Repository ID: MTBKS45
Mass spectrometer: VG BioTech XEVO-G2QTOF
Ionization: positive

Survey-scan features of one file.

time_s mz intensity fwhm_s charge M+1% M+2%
203 757.219 3.6e2 2 - - -
203 393.134 3.1e2 1 - - -
203 608.647 2.7e2 1 - - -
203 325.116 5.4e2 1 - - -
203 369.120 4.9e2 1 - - -
203 427.088 3.0e2 1 - - -
203 773.240 3.4e2 1 - - -
203 441.060 4.2e2 2 - - -
203 1257.378 3.4e2 1 - - -
203 757.231 2.9e2 1 - - -
203 441.041 6.0e2 1 - - -
203 1257.340 4.0e2 2 - - -
203 664.132 3.1e2 1 - - -
203 387.131 4.3e2 1 - - -
203 308.116 3.8e2 2 - - -
203 811.214 2.7e2 1 - - -
204 487.056 3.6e2 2 - - -
204 176.970 3.3e2 1 - - -
204 386.128 6.0e2 2 - - -
204 110.020 4.1e2 2 - - -
204 182.985 3.9e2 1 - - -
204 141.959 3.9e2 3 - - -
204 174.969 2.7e2 1 - - -
204 308.108 2.8e2 2 - - -
204 419.694 4.4e2 1 - - -
205 186.956 5.4e2 4 - - -
205 158.003 3.0e2 3 - - -
205 440.114 4.0e2 1 - - -
205 217.106 3.2e2 1 - - -
205 175.148 2.8e2 1 - - -
205 182.063 4.4e2 3 - - -
205 425.158 4.2e2 1 1 30 -
205 225.151 6.1e2 1 - - -
206 189.128 6.3e2 2 - - -
206 225.147 5.1e2 1 - - -
206 123.117 3.3e2 1 - - -
206 217.104 3.0e2 1 - - -
206 432.259 2.8e2 1 - - -
206 741.225 2.7e2 1 - - -
206 664.080 3.5e2 1 - - -
206 450.199 2.9e2 1 - - -
207 355.179 2.9e2 1 - - -
207 301.037 3.8e2 1 - - -
207 614.174 3.4e2 0 - - -
207 355.119 4.2e2 1 - - -
207 373.126 4.2e2 1 1 32 -
207 182.986 3.9e2 2 - - -
207 614.166 3.4e2 1 - - -
207 664.072 3.8e2 2 - - -
207 538.187 3.6e2 1 - - -
207 609.144 2.9e2 1 - - -
208 186.957 6.5e2 7 - - -
208 341.143 4.1e2 1 - - -
208 1257.351 3.6e2 1 - - -
208 158.006 3.3e2 1 - - -
208 224.069 3.4e2 1 - - -
209 341.138 4.3e2 1 - - -
209 440.045 4.0e2 1 - - -
209 386.118 3.5e2 1 - - -
209 226.080 3.4e2 1 - - -
209 386.123 3.3e2 2 - - -
209 224.073 3.9e2 2 - - -
209 843.317 2.7e2 1 - - -
209 186.953 5.2e2 1 - - -
209 224.064 3.7e2 1 - - -
209 382.097 3.4e2 1 - - -
210 613.173 2.7e2 2 - - -
210 161.079 4.0e2 2 - - -
210 219.061 3.3e2 1 - - -
210 175.038 3.1e2 2 - - -
211 373.128 6.6e2 1 - - -
211 613.162 3.2e2 1 - - -
211 401.123 2.9e2 3 - - -
211 269.062 2.7e2 1 - - -
211 343.118 3.5e2 2 - - -
211 158.002 3.0e2 4 - - -
211 177.054 2.7e2 1 - - -
211 758.233 3.8e2 1 - - -
211 699.146 3.6e2 1 - - -
211 177.058 2.9e2 1 - - -
212 191.034 2.7e2 2 - - -
212 225.147 2.9e2 1 - - -
212 1346.343 4.4e2 1 - - -
212 758.230 5.4e2 1 - - -
212 699.139 6.3e2 2 1 41 -
212 1376.334 2.7e2 1 - - -
212 1347.365 4.6e2 2 - - -
213 354.113 3.4e2 1 - - -
213 161.133 4.2e2 2 - - -
213 617.606 3.2e2 2 - - -
213 699.649 3.0e2 4 - - -
213 387.197 4.6e2 1 - - -
213 149.096 4.3e2 3 - - -
213 371.203 2.9e2 1 - - -
213 135.117 5.9e2 1 - - -
213 130.966 3.7e2 2 - - -
213 426.159 3.3e2 2 - - -
213 110.020 5.0e2 3 - - -
213 1181.303 6.5e2 2 - - -
213 163.112 6.0e2 1 - - -
213 215.075 3.2e2 2 - - -
213 303.052 2.8e2 1 - - -
213 182.985 3.0e2 1 - - -
213 1376.351 3.3e2 1 - - -
214 1342.343 2.9e2 1 - - -
214 611.172 4.5e2 0 - - -
214 387.203 4.1e2 1 - - -
214 700.148 3.1e2 1 - - -
214 698.634 6.3e2 4 - - -
214 1375.348 4.3e2 3 - - -
214 158.003 3.5e2 2 - - -
214 1374.349 3.0e2 2 - - -
214 182.988 3.2e2 1 - - -
214 699.634 3.6e2 3 - - -
214 1373.392 3.0e2 1 - - -
214 149.099 2.8e2 1 - - -
214 112.017 2.8e2 2 - - -
215 1181.290 4.7e2 1 - - -
215 1374.330 3.1e2 1 - - -
215 208.150 3.0e2 1 - - -
215 611.164 4.0e2 1 - - -
215 1373.344 3.1e2 1 - - -
215 648.197 4.8e2 1 - - -
215 471.146 3.8e2 1 - - -
215 1374.368 3.5e2 1 - - -
215 865.216 3.6e2 1 - - -
215 433.112 3.2e2 1 - - -
215 111.018 3.0e2 1 - - -
215 191.139 2.7e2 1 - - -
216 1373.362 4.0e2 2 - - -
216 227.151 3.7e2 1 - - -
216 199.989 2.8e2 4 - - -
216 309.097 5.5e2 2 - - -
216 485.144 3.9e2 2 - - -
216 432.262 3.6e2 1 - - -
216 471.164 2.9e2 1 - - -
216 844.288 5.0e2 3 - - -
216 141.958 3.8e2 1 - - -
216 865.232 3.5e2 1 - - -
216 471.153 3.8e2 1 - - -
216 147.044 6.6e2 2 - - -
216 648.202 5.3e2 1 - - -
216 322.097 2.8e2 1 - - -
217 340.118 5.5e2 1 - - -
217 175.149 3.6e2 2 - - -
217 197.117 3.2e2 1 - - -
217 322.103 2.8e2 0 - - -
217 340.111 5.6e2 1 - - -
217 182.984 3.4e2 0 - - -
217 865.217 3.0e2 0 - - -
217 158.005 3.0e2 1 - - -
218 757.221 3.9e2 1 - - -
218 741.225 2.9e2 1 - - -
218 355.120 4.0e2 2 1 28 -
218 182.986 3.4e2 1 - - -
218 161.083 2.8e2 1 - - -
219 158.003 3.8e2 2 - - -
219 110.022 2.7e2 1 - - -
219 335.160 4.6e2 1 - - -
219 145.051 2.8e2 1 - - -
219 227.165 3.3e2 1 - - -
220 1343.373 5.0e2 1 - - -
220 597.185 3.6e2 1 - - -
220 210.157 4.0e2 2 - - -
220 335.161 3.9e2 1 - - -
220 173.133 2.8e2 2 - - -
220 130.970 3.5e2 1 - - -
220 158.003 3.5e2 2 - - -
220 633.119 2.7e2 2 - - -
220 175.148 4.9e2 2 - - -
220 191.141 4.2e2 1 - - -
221 434.125 4.3e2 1 - - -
221 112.018 3.2e2 1 - - -
221 287.054 2.9e2 2 - - -
221 227.163 3.4e2 1 - - -
221 1343.337 3.1e2 1 - - -
221 647.197 3.2e2 1 1 40 -
221 889.244 3.3e2 0 - - -
221 325.060 2.9e2 1 - - -
222 321.092 2.9e2 2 - - -
222 200.093 3.8e2 1 - - -
222 889.227 3.5e2 1 - - -
222 173.100 3.2e2 2 - - -
222 435.114 3.0e2 1 - - -
222 321.099 4.3e2 3 - - -
222 158.000 2.9e2 2 - - -
222 434.116 4.4e2 1 - - -
222 633.122 3.2e2 2 - - -
223 1362.371 3.4e2 1 - - -
223 104.034 3.0e2 1 - - -
223 340.109 3.0e2 2 - - -
223 889.240 3.9e2 1 1 42 -
223 162.055 2.8e2 1 - - -
223 1361.362 4.4e2 3 - - -
223 225.148 3.1e2 2 - - -
223 1344.363 2.8e2 3 - - -
223 1361.341 4.4e2 1 - - -
223 237.185 2.8e2 1 - - -
224 1343.355 3.2e2 3 - - -
224 112.017 3.3e2 1 - - -
225 741.237 2.9e2 1 - - -
225 627.192 2.9e2 1 - - -
226 340.162 4.6e2 1 - - -
226 741.213 3.9e2 1 - - -
226 596.183 3.6e2 1 - - -
226 158.006 2.8e2 1 - - -
226 611.164 2.7e2 1 - - -
226 444.304 5.1e2 1 - - -
226 340.168 4.2e2 0 - - -
226 340.154 3.6e2 1 - - -
226 741.223 3.0e2 2 1 28 -
226 287.054 5.2e2 1 1 31 -
226 172.095 4.1e2 1 - - -
227 339.102 6.0e2 1 - - -
227 207.138 4.5e2 2 - - -
227 345.117 3.2e2 1 - - -
227 611.160 3.5e2 1 - - -
227 647.198 3.9e2 2 - - -
227 449.105 6.0e2 1 - - -
227 443.293 2.9e2 1 - - -
227 153.128 2.8e2 1 - - -
227 315.132 3.3e2 1 - - -
228 449.113 3.7e2 1 - - -
228 172.097 3.8e2 1 - - -
228 315.141 2.9e2 1 - - -
228 976.241 2.8e2 1 - - -
229 207.066 4.4e2 1 - - -
229 975.244 5.0e2 3 - - -
229 112.019 3.2e2 3 - - -
229 172.097 3.0e2 0 - - -
229 128.951 2.7e2 2 - - -
230 110.020 5.9e2 3 - - -
230 186.956 6.3e2 1 - - -
230 112.018 3.5e2 1 - - -
230 595.160 2.8e2 2 - - -
230 339.104 4.4e2 2 - - -
231 310.647 3.5e2 1 - - -
231 182.986 3.1e2 4 - - -
231 318.138 2.8e2 2 - - -
231 189.128 4.4e2 1 - - -
231 409.181 2.8e2 1 - - -
231 207.063 4.8e2 1 - - -
231 369.191 3.4e2 1 - - -
231 425.159 4.3e2 1 1 32 -
231 151.075 3.8e2 1 - - -
231 207.068 3.7e2 1 - - -
231 432.258 2.7e2 1 - - -
231 141.959 3.6e2 3 - - -
231 113.964 2.7e2 1 - - -
231 800.352 5.0e2 2 - - -
231 130.967 5.0e2 1 - - -
231 339.110 4.9e2 3 - - -
231 112.017 3.4e2 2 - - -
231 425.155 3.1e2 1 - - -
232 128.951 2.8e2 2 - - -
233 207.135 4.3e2 2 - - -
233 799.356 3.4e2 1 - - -
233 587.177 3.3e2 1 - - -
235 158.004 3.8e2 1 - - -
235 182.987 3.3e2 2 - - -
235 199.992 2.9e2 1 - - -
237 112.017 3.7e2 1 - - -
238 171.993 2.8e2 1 - - -
238 158.004 4.3e2 3 - - -
238 207.069 2.9e2 1 - - -
238 978.243 4.2e2 3 - - -
238 340.110 2.7e2 0 - - -
238 141.958 3.2e2 2 - - -
239 154.992 3.0e2 1 - - -
239 207.061 4.3e2 1 - - -
239 978.259 3.8e2 1 - - -
239 238.073 5.0e2 3 - - -
239 123.080 2.7e2 1 - - -
240 149.096 3.3e2 2 - - -
240 167.105 4.4e2 1 - - -
240 205.043 6.1e2 2 - - -
240 147.117 3.5e2 2 - - -
240 177.047 4.4e2 1 - - -
240 440.112 4.2e2 1 - - -
240 223.134 3.7e2 2 - - -
240 183.140 5.4e2 2 - - -
241 206.051 6.1e2 2 - - -
241 321.099 3.4e2 1 - - -
241 434.113 3.5e2 1 - - -
241 123.081 3.2e2 2 - - -
241 205.046 5.5e2 1 - - -
241 208.145 3.9e2 1 - - -
241 1006.265 3.2e2 1 - - -
241 503.190 4.0e2 1 - - -
241 141.961 2.8e2 1 - - -
241 147.046 3.0e2 1 - - -
241 209.154 4.0e2 1 - - -
241 128.952 3.1e2 1 - - -
242 1005.249 4.5e2 2 - - -
242 463.123 4.6e2 1 - - -
242 978.252 2.8e2 2 - - -
243 463.125 3.3e2 1 - - -
243 158.003 3.3e2 7 - - -
243 279.091 2.9e2 1 - - -
243 112.016 3.1e2 2 - - -
244 609.177 3.4e2 1 - - -
244 154.991 2.7e2 1 - - -
244 171.147 3.0e2 1 - - -
245 219.099 5.1e2 1 - - -
245 141.959 4.2e2 5 - - -
245 182.985 2.9e2 3 - - -
247 397.164 3.3e2 2 - - -
247 321.093 5.9e2 3 - - -
247 1216.321 4.6e2 2 - - -
247 147.043 4.2e2 2 - - -
247 231.050 2.9e2 1 - - -
247 1379.377 2.7e2 1 - - -
247 1394.381 2.7e2 2 - - -
247 647.195 4.7e2 2 - - -
247 395.072 3.3e2 1 - - -
247 569.111 3.5e2 1 - - -
247 127.038 2.7e2 0 - - -
247 128.951 3.0e2 3 - - -
248 1378.360 4.7e2 4 - - -
248 1216.309 5.4e2 2 1 40 27
248 877.204 4.6e2 2 - - -
248 207.065 4.2e2 2 - - -
248 171.992 2.7e2 1 - - -
248 877.193 3.8e2 1 - - -
248 647.184 2.7e2 1 - - -
248 1378.333 3.5e2 2 - - -
248 199.989 2.8e2 1 - - -
248 340.112 4.1e2 3 - - -
249 569.120 3.6e2 0 - - -
249 347.121 3.1e2 1 - - -
249 623.030 2.9e2 1 - - -
249 321.098 5.1e2 4 - - -
249 325.108 3.6e2 3 - - -
249 110.022 4.0e2 1 - - -
249 1215.304 5.1e2 2 - - -
249 130.966 5.4e2 8 - - -
250 128.949 2.9e2 3 - - -
250 197.116 2.9e2 1 - - -
251 457.109 3.7e2 2 - - -
251 207.142 3.7e2 1 - - -
251 207.139 4.4e2 2 - - -
251 325.103 3.4e2 1 - - -
252 512.205 6.1e2 1 - - -
252 112.018 4.2e2 1 - - -
252 113.963 3.0e2 1 - - -
252 158.004 3.7e2 1 - - -
253 182.987 3.6e2 2 - - -
253 141.959 4.4e2 2 - - -
253 128.951 3.0e2 1 - - -
253 325.107 4.6e2 2 - - -
253 209.151 2.9e2 1 - - -
253 353.169 5.2e2 1 - - -
253 1183.323 4.8e2 1 - - -
253 350.010 4.3e2 1 - - -
253 188.108 2.9e2 1 - - -
253 171.151 2.8e2 1 - - -
253 209.155 4.6e2 1 - - -
254 436.031 4.4e2 1 - - -
254 680.166 3.1e2 1 - - -
254 395.005 2.7e2 1 - - -
254 395.013 3.1e2 1 - - -
254 355.065 2.9e2 1 - - -
254 381.046 4.4e2 1 - - -
254 1074.152 3.3e2 2 - - -
254 119.051 3.1e2 1 - - -
254 347.100 2.7e2 2 - - -
254 229.977 4.9e2 1 - - -
254 737.089 3.8e2 1 - - -
254 703.159 5.5e2 1 - - -
254 350.003 4.3e2 1 - - -
254 633.114 3.4e2 1 - - -
254 1074.165 3.3e2 3 - - -
254 545.138 3.0e2 1 - - -
254 649.133 5.9e2 1 - - -
254 601.064 2.7e2 0 - - -
254 342.082 3.5e2 2 - - -
254 527.108 6.2e2 2 - - -
254 391.070 4.6e2 1 - - -
254 373.086 3.0e2 1 - - -
255 513.104 6.3e2 1 - - -
255 681.180 6.0e2 1 - - -
255 703.148 5.9e2 1 - - -
255 342.094 5.1e2 1 - - -
255 231.065 4.6e2 2 - - -
255 987.210 3.9e2 2 - - -
255 372.134 2.8e2 2 - - -
255 372.125 4.2e2 3 - - -
255 720.132 3.9e2 1 1 31 -
255 275.059 3.7e2 1 - - -
255 987.192 3.5e2 1 1 66 -
255 736.079 3.3e2 1 - - -
255 699.211 2.7e2 1 - - -
255 680.164 4.4e2 1 - - -
255 1416.246 4.3e2 2 1 71 -
255 531.113 3.3e2 1 - - -
255 547.137 2.8e2 2 1 55 -
255 386.145 5.0e2 3 - - -
255 1417.220 3.3e2 1 - - -
255 736.090 3.1e2 1 - - -
255 275.054 3.0e2 1 - - -
